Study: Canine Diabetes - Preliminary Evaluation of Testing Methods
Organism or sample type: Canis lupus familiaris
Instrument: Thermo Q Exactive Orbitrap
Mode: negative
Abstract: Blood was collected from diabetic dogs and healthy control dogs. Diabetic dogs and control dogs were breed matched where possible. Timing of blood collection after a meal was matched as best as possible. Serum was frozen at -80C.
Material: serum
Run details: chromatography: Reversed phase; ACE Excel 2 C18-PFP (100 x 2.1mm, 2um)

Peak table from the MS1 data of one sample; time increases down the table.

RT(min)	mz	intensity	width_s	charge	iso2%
9.66	102.957	5.1e5	73	-	-
9.66	418.192	9.6e4	3	-	-
9.68	213.023	1.0e5	5	1	-
9.69	159.103	4.0e5	3	1	-
9.69	167.129	1.6e5	2	-	-
9.69	157.087	1.0e5	3	1	-
9.69	237.113	1.5e5	3	1	-
9.69	93.007	8.7e4	4	-	-
9.70	422.139	9.0e4	2	1	-
9.71	189.113	8.4e4	15	1	-
9.72	205.054	3.3e5	4	1	-
9.73	270.117	6.4e5	2	1	5
9.74	273.044	6.7e5	4	1	4
9.74	252.070	5.6e5	2	1	4
9.75	313.036	1.2e5	4	1	-
9.76	106.041	6.4e5	1	1	-
9.76	88.988	3.8e5	1	-	-
9.76	198.071	1.6e5	2	1	8
9.76	109.041	1.6e5	1	-	-
9.76	122.036	1.0e5	1	-	-
9.76	107.036	8.3e4	1	-	-
9.76	136.052	8.3e4	1	-	-
9.78	301.083	4.3e5	2	1	-
9.78	93.007	1.0e5	7	-	-
9.79	106.041	4.3e5	1	1	-
9.79	88.988	3.7e5	1	-	-
9.81	272.096	2.5e5	3	1	6
9.83	119.947	1.3e5	41	-	-
9.84	343.085	4.9e5	5	1	4
9.84	129.976	1.5e5	42	-	-
9.84	197.963	9.5e4	44	-	-
9.85	223.095	3.0e5	2	1	-
9.85	248.960	1.8e5	55	-	-
9.85	146.966	8.7e4	42	-	-
9.86	93.007	1.0e5	3	-	-
9.87	92.007	2.3e5	51	-	-
9.88	397.178	1.7e5	2	1	30
9.88	407.280	9.7e4	2	1	-
9.88	407.207	4.3e5	2	1	5
9.88	475.194	8.9e4	2	1	-
9.89	214.145	9.5e4	2	1	-
9.90	211.098	4.2e5	2	1	-
9.90	164.836	2.6e5	2	-	-
9.90	365.036	1.5e5	2	1	-
9.90	359.020	2.7e5	2	1	-
9.90	287.020	1.9e5	2	1	29
9.90	151.040	9.8e4	2	-	-
9.91	88.988	3.4e5	2	-	-
9.91	92.007	2.4e5	5	-	-
9.91	183.066	2.3e5	2	1	-
9.91	417.184	1.1e5	3	2	-
9.91	207.070	1.8e5	4	-	-
9.91	270.981	1.0e5	5	1	-
9.91	348.997	9.8e4	5	1	-
9.92	225.113	2.0e5	2	1	-
9.92	133.065	1.9e5	5	1	-
9.92	342.980	1.0e5	5	1	-
9.93	281.010	4.4e5	5	-	-
9.93	343.212	1.9e5	3	1	-
9.94	146.923	8.9e4	44	-	-
9.96	347.125	4.1e5	3	1	3
9.96	305.088	1.9e5	2	1	-
9.96	134.061	1.5e5	3	1	-
9.96	199.097	8.9e4	2	-	-
9.96	192.928	8.5e4	40	-	-
9.96	209.037	3.2e5	2	1	-
9.96	226.027	2.1e5	2	1	-
9.96	277.024	1.5e5	2	1	-
9.96	199.008	1.4e5	3	1	34
9.96	241.108	1.3e5	2	1	-
9.97	178.051	4.6e5	2	-	-
9.97	140.043	5.2e5	3	-	-
9.97	239.091	9.2e4	2	-	-
9.98	582.271	1.8e5	2	1	-
9.98	301.063	1.7e5	1	1	-
9.98	205.012	1.5e5	2	-	-
9.98	222.002	1.1e5	1	-	-
9.98	93.034	1.5e5	2	-	-
9.98	440.132	1.0e5	1	-	-
9.99	214.145	2.2e5	2	1	-
9.99	426.049	1.6e5	3	-	-
10.00	817.392	1.9e5	2	1	-
10.00	255.160	1.8e5	2	-	-
10.00	224.011	1.5e5	5	-	-
10.00	225.003	9.1e4	3	-	-
10.00	326.125	4.3e5	2	1	-
10.00	411.081	1.5e5	3	-	-
10.00	93.007	1.1e5	92	-	-
10.00	107.050	4.5e5	2	1	-
10.00	378.095	3.3e5	2	-	-
10.00	92.007	2.5e5	30	-	-
10.00	365.096	2.4e5	3	1	-
10.00	880.319	2.1e5	2	1	23
10.00	222.113	2.1e5	2	-	-
10.00	193.090	1.7e5	5	-	-
10.00	651.215	1.3e5	2	-	-
10.00	206.356	1.2e5	2	-	-
10.00	152.047	9.0e4	3	-	-
10.01	88.988	5.6e5	1	-	-
10.01	645.197	2.7e5	2	1	-
10.01	886.335	2.7e5	2	1	10
10.01	107.036	1.6e5	2	-	-
10.01	122.036	1.2e5	1	-	-
10.01	145.052	1.2e5	2	-	-
10.01	400.078	1.0e5	2	-	-
10.01	131.036	9.9e4	1	-	-
10.01	405.992	4.2e5	2	-	-
10.01	407.988	3.0e5	2	-	-
10.01	164.836	2.7e5	2	-	-
10.01	229.053	1.7e5	3	-	-
10.01	376.107	1.3e5	3	-	-
10.01	213.113	1.7e5	2	-	-
10.01	648.338	1.6e5	2	1	-
10.01	82.971	1.0e5	61	-	-
10.01	651.141	8.4e4	2	1	-
10.02	367.212	7.1e5	2	1	-
10.02	228.160	2.9e5	2	1	-
10.02	478.064	1.5e5	3	-	-
10.02	338.078	6.6e5	3	1	29
10.02	416.094	3.9e5	4	1	-
10.03	173.118	5.4e5	3	1	-
10.03	351.018	4.7e5	3	1	4
10.03	239.092	3.1e5	2	1	-
10.03	239.002	1.2e5	4	-	-
10.03	319.130	6.3e5	4	1	4
10.04	211.097	1.1e5	4	-	-
10.05	232.101	6.0e5	2	1	5
10.05	498.289	2.1e5	3	1	9
10.05	260.114	8.3e4	2	-	-
10.06	347.244	2.6e5	2	1	-
10.06	122.036	1.6e5	5	-	-
10.06	88.988	4.6e5	1	-	-
10.06	207.069	3.1e5	5	1	-
10.07	405.192	1.7e5	2	1	-
10.07	178.051	2.2e5	2	-	-
10.07	395.163	1.3e5	2	1	34
10.08	253.017	4.0e5	5	1	5
10.08	361.140	9.9e4	2	1	-
10.09	239.092	3.3e5	2	1	-
10.09	232.915	8.9e4	50	-	-
10.09	276.127	1.4e5	5	1	-
10.11	158.979	1.8e5	84	-	-
10.11	164.927	5.0e5	51	-	-
10.11	166.924	1.6e5	51	-	-
10.11	304.914	1.1e5	50	1	-
10.12	201.113	1.2e5	2	1	-
10.13	485.178	1.1e5	2	1	-
10.14	143.035	8.4e4	3	-	-
10.14	309.101	1.3e5	5	1	-
10.15	242.943	5.2e5	51	-	-
10.16	232.101	1.2e5	2	1	-
10.16	178.949	1.1e5	83	-	-
10.17	310.931	1.2e5	51	-	-
10.19	180.973	3.8e5	83	-	-
10.21	223.098	1.6e5	2	1	-
10.21	528.294	2.0e5	2	1	6
10.21	453.177	1.0e5	5	1	-
10.23	272.150	1.3e5	2	1	-
10.23	215.129	1.1e5	2	1	-
10.23	347.244	2.0e5	2	1	-
10.24	159.103	3.8e5	4	1	-
10.24	275.023	2.2e5	5	1	6
10.26	164.957	9.5e4	83	-	-
10.26	88.004	1.2e5	17	-	-
10.27	138.020	3.1e5	3	1	-
10.28	528.294	1.9e5	2	1	-
10.28	453.286	1.6e5	2	1	-
10.28	407.280	1.4e5	2	1	-
10.29	180.900	1.2e5	51	-	-
10.29	319.130	1.9e5	2	1	-
10.29	107.025	1.1e5	43	-	-
10.30	213.113	1.1e5	4	1	-
10.30	185.118	1.1e5	2	1	-
10.31	88.988	5.7e5	29	1	-
10.31	92.025	2.6e5	19	-	-
10.33	225.113	5.6e5	3	1	-
10.33	129.976	1.8e5	50	-	-
10.33	175.959	1.6e5	84	-	-
10.33	140.047	9.3e4	26	-	-
10.33	232.976	8.9e4	33	-	-
10.33	130.041	1.3e5	103	-	-
10.33	125.036	1.0e5	46	-	-
10.33	142.066	8.2e4	2	-	-
10.33	122.036	2.5e5	24	1	-
10.33	136.052	2.1e5	42	1	-
10.33	169.087	1.6e5	2	1	-
10.33	88.004	1.5e5	34	-	-
10.33	134.036	1.3e5	43	-	-
10.33	148.052	1.2e5	50	-	-
10.33	152.047	1.1e5	12	-	-
10.33	113.035	9.1e4	27	-	-
10.33	111.020	8.9e4	66	-	-
10.33	108.020	8.9e4	26	-	-
10.34	437.216	5.2e5	2	1	5
10.34	405.205	2.6e5	2	1	41
10.34	325.202	1.1e5	2	-	-
10.34	427.187	9.9e4	2	1	32
10.34	505.203	8.9e4	2	1	-
10.34	499.186	8.5e4	2	1	-
10.34	197.963	9.2e4	50	-	-
10.35	209.085	9.2e4	5	-	-
10.36	163.076	1.2e5	2	-	-
10.36	265.108	8.2e4	2	-	-
10.38	375.167	1.6e5	2	1	-
10.38	449.276	1.3e5	2	1	-
10.41	225.113	2.0e5	3	1	-
10.41	211.098	1.2e5	3	1	-
10.42	367.212	2.0e5	2	1	-
10.42	248.960	1.8e5	83	-	-
10.44	215.129	6.5e5	2	1	-
10.44	223.098	5.4e5	2	1	1
10.44	373.169	2.1e5	4	1	-
10.44	248.129	1.4e5	2	1	-
10.44	227.129	2.3e5	3	1	-
10.45	405.177	8.7e4	2	1	-
10.47	449.276	5.8e5	2	1	5
10.47	439.247	2.0e5	2	1	36
10.47	429.213	1.5e5	2	1	-
10.48	273.049	1.8e5	2	1	-
10.49	275.090	1.8e5	2	1	-
10.52	301.072	8.7e4	2	1	-
10.52	329.233	1.9e5	3	1	-
10.52	353.233	1.7e5	2	1	-
10.53	661.359	1.4e5	2	1	12
10.53	287.140	1.2e5	2	1	-
10.54	181.087	4.5e5	3	1	-
10.54	119.947	1.3e5	50	-	-
10.55	310.164	1.9e5	2	1	-
10.55	168.030	6.2e5	8	1	-
10.55	254.979	1.7e5	5	1	10
10.55	173.118	1.2e5	3	-	-
10.57	367.140	9.2e4	2	1	-
10.59	449.276	6.1e5	2	1	4
10.59	439.247	2.0e5	2	1	32
10.60	236.980	1.2e5	5	1	-
10.62	234.984	3.2e5	6	-	-
10.62	227.129	2.1e5	3	1	-
10.64	109.041	3.6e5	42	-	-
10.64	120.057	1.2e5	77	-	-
10.64	124.052	1.2e5	74	-	-
10.64	169.087	1.2e5	3	1	-
10.64	187.098	4.1e5	3	1	-
10.64	143.108	2.7e5	2	1	-
10.66	498.290	3.7e5	4	1	8
10.66	278.143	2.3e5	4	1	5
10.67	257.112	1.0e5	2	1	-
10.68	322.081	8.9e4	2	1	-
10.70	177.092	1.4e5	2	1	-
10.70	115.040	3.7e5	2	1	-
10.70	361.127	1.3e5	2	1	-
10.71	373.169	2.7e5	5	1	-
10.71	375.185	3.9e5	5	1	5
10.73	92.025	3.0e5	131	-	-
10.74	227.129	1.3e5	2	1	-
10.75	225.150	1.4e5	2	1	-
10.75	209.085	1.0e5	5	-	-
10.76	659.344	1.7e5	2	1	9
10.76	437.216	1.4e5	2	1	-
10.81	146.966	1.0e5	50	-	-
10.81	251.038	2.1e5	6	1	-
10.81	556.325	1.3e5	2	1	-
10.82	249.023	9.7e4	5	1	-
10.83	169.087	9.4e4	3	-	-
10.85	145.052	2.0e5	41	-	-
10.85	163.063	1.7e5	25	1	-
10.85	110.036	1.7e5	51	-	-
10.85	131.036	1.5e5	25	-	-
10.85	121.052	9.7e4	55	-	-
10.85	118.041	8.9e4	43	-	-
10.85	265.017	5.7e5	5	1	4
10.85	92.007	2.3e5	33	-	-
10.87	290.095	2.3e5	3	1	-
10.87	366.114	5.9e5	3	-	-
10.87	315.117	3.6e5	3	-	-
10.87	266.116	2.1e5	2	-	-
10.87	333.145	1.5e5	2	1	-
10.87	303.135	1.4e5	2	1	-
10.88	360.098	6.5e5	3	1	-
10.88	461.287	6.0e5	2	1	5
10.88	276.145	4.7e5	2	1	-
10.88	229.144	2.7e5	2	-	-
10.88	326.128	2.1e5	3	1	-
10.88	157.064	2.0e5	2	-	-
10.88	229.062	8.9e4	2	-	-
10.88	356.013	8.7e4	2	1	72
10.88	84.081	1.9e5	2	-	-
10.88	376.070	1.4e5	3	1	-
10.88	551.256	1.4e5	2	1	-
10.88	428.085	1.6e5	3	-	-
10.88	328.116	1.2e5	2	-	-
10.88	545.239	1.1e5	2	-	-
10.88	367.118	8.4e4	3	-	-
10.89	314.184	9.0e4	3	-	-
10.89	375.184	3.5e5	11	1	-
10.90	187.134	1.8e5	3	1	-
10.92	197.963	9.4e4	31	-	-
10.92	309.171	9.5e4	2	1	-
10.93	289.106	1.6e5	2	1	-
10.93	119.947	1.3e5	31	-	-
10.95	166.087	8.3e4	2	-	-
10.95	397.220	3.8e5	2	1	3
10.95	365.210	1.8e5	2	1	31
10.96	129.976	1.9e5	31	-	-
10.99	229.144	5.9e5	2	1	-
11.00	557.329	2.8e5	2	-	-
11.00	395.182	1.0e5	2	1	-
11.02	102.957	5.0e5	31	-	-
11.02	183.005	9.8e4	3	-	-
11.06	92.007	2.2e5	11	-	-
11.07	397.220	4.2e5	2	1	4
11.07	365.210	2.0e5	2	1	30
11.08	439.247	1.5e5	4	1	33
11.09	449.276	3.7e5	4	1	-
11.09	215.165	9.3e4	2	1	-
11.11	179.071	1.5e5	4	-	-
11.11	180.079	1.1e5	4	-	-
11.12	88.988	3.4e5	19	-	-
11.14	307.130	3.8e5	2	1	-
11.14	190.051	1.5e5	2	-	-
11.15	407.280	1.2e5	2	1	-
11.15	453.286	1.5e5	2	1	-
11.16	239.060	2.1e5	3	-	-
11.18	288.145	4.1e5	2	1	-
11.18	214.072	2.1e5	2	1	-
11.18	298.943	4.7e5	5	1	-
11.19	401.088	8.7e4	2	1	-
11.20	104.954	1.9e5	31	-	-
11.21	237.074	1.3e5	3	1	-
11.21	125.097	8.6e4	3	-	-
11.26	393.167	8.7e4	2	1	-
11.27	433.280	1.9e5	2	1	6
11.28	227.129	4.2e5	2	1	-
11.29	92.007	2.4e5	9	-	-
11.30	288.145	3.5e5	2	1	-
11.30	214.072	2.6e5	2	1	-
11.30	171.066	1.6e5	3	1	-
11.31	146.939	4.9e5	84	-	-
11.31	258.916	9.0e4	32	-	-
11.31	187.134	1.7e5	2	1	-
11.32	290.197	1.5e5	15	-	-
11.34	221.082	1.1e5	2	1	-
11.35	188.952	9.8e4	5	-	-
11.38	146.966	1.3e5	31	-	-
11.38	227.129	1.1e5	5	1	-
11.39	329.233	2.7e5	3	-	-
11.40	170.871	1.2e5	133	-	-
11.41	462.069	1.1e5	3	-	-
11.41	394.082	5.6e5	3	-	-
11.41	221.082	3.5e5	2	-	-
11.41	324.079	2.7e5	2	1	-
11.41	349.102	2.3e5	3	1	-
11.41	323.085	1.5e5	2	-	-
11.42	92.007	2.6e5	24	-	-
11.42	362.100	1.9e5	3	-	-
11.42	389.996	1.9e5	2	-	-
11.42	88.988	1.9e5	2	-	-
11.42	410.053	1.6e5	3	-	-
11.42	91.055	5.1e5	2	1	-
11.42	838.352	1.6e5	1	1	-
11.42	360.111	1.6e5	2	-	-
11.42	213.113	1.1e5	2	-	-
11.42	300.100	6.7e5	2	1	34
11.42	400.099	4.5e5	3	-	-
11.42	310.129	2.5e5	2	1	-
11.42	613.207	1.6e5	2	1	-
11.42	619.224	1.4e5	2	1	-
11.42	391.993	1.3e5	2	-	-
11.42	366.049	1.1e5	2	-	-
11.42	832.332	8.7e4	1	1	-
11.43	395.085	1.2e5	3	-	-
11.44	315.181	2.7e5	2	1	-
11.44	652.219	8.4e4	1	-	-
11.45	429.006	1.1e5	1	-	-
11.45	361.094	5.4e5	2	-	-
11.45	349.140	4.0e5	2	1	-
11.45	107.036	2.8e5	7	-	-
11.45	363.091	1.8e5	3	1	-
11.45	401.111	1.8e5	2	-	-
11.45	449.065	1.3e5	3	-	-
11.45	152.046	9.4e4	2	-	-
11.45	142.066	5.1e5	2	1	-
11.45	186.056	4.4e5	2	1	-
11.45	433.093	4.3e5	2	1	-
11.45	399.122	2.0e5	2	1	-
11.45	484.268	9.1e4	2	-	-
11.46	339.112	6.0e5	2	1	32
11.46	439.109	3.2e5	3	1	-
11.46	100.004	1.2e5	6	-	-
11.46	388.113	1.1e5	2	1	-
11.46	130.066	1.0e5	2	-	-
11.46	88.988	2.6e5	3	-	-
11.46	501.081	8.8e4	3	1	-
11.48	213.015	1.3e5	34	-	-
11.48	88.004	8.6e4	56	-	-
11.49	166.924	1.0e5	63	-	-
11.49	175.959	1.2e5	67	-	-
11.50	164.927	3.2e5	65	-	-
11.50	88.988	2.5e5	2	-	-
11.50	335.223	2.3e5	2	1	-
11.50	294.986	1.4e5	2	-	-
